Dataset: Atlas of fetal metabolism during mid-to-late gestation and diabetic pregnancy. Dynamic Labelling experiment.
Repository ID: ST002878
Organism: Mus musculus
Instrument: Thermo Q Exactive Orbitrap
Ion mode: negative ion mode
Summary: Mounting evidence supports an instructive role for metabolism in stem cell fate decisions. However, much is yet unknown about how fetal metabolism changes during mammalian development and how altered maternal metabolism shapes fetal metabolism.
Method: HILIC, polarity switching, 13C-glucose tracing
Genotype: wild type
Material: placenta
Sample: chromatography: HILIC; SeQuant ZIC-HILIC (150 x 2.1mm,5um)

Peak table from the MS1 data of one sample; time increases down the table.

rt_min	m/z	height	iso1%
13.31	208.9331	2.7e4	-
13.31	180.9245	1.2e4	-
13.31	286.8891	1.1e4	-
13.31	229.9339	1.1e4	-
13.31	210.9301	1.0e4	-
13.31	258.9020	1.0e4	-
13.37	166.0454	1.6e4	-
13.37	286.9107	1.1e4	-
13.37	482.8225	1.1e4	-
13.37	240.8884	1.0e4	-
13.37	136.8900	1.0e4	-
13.37	523.9367	9.9e3	-
13.37	310.9007	9.6e3	-
13.37	220.9171	9.3e3	-
13.37	236.9202	7.5e3	-
13.43	416.8517	9.5e3	-
13.48	190.0719	9.1e3	-
13.54	301.0492	1.7e5	7
13.54	369.1960	1.0e5	-
13.54	341.1899	5.0e4	-
13.54	238.8902	3.2e4	-
13.54	134.8930	2.8e4	-
13.54	385.0309	2.8e4	-
13.54	284.0704	2.8e4	-
13.54	173.0951	2.3e4	-
13.54	384.1280	2.1e4	-
13.54	315.0435	2.0e4	-
13.54	211.0588	2.0e4	-
13.54	337.0256	1.9e4	-
13.54	512.9765	1.9e4	-
13.54	173.1092	1.8e4	-
13.54	251.0514	1.7e4	-
13.54	490.0920	1.7e4	-
13.54	422.9869	1.6e4	-
13.54	258.0806	1.6e4	-
13.54	424.1206	1.2e4	-
13.54	407.0467	9.3e3	-
13.54	365.1899	9.1e3	-
13.54	145.9819	9.0e3	-
13.59	156.0762	1.1e5	-
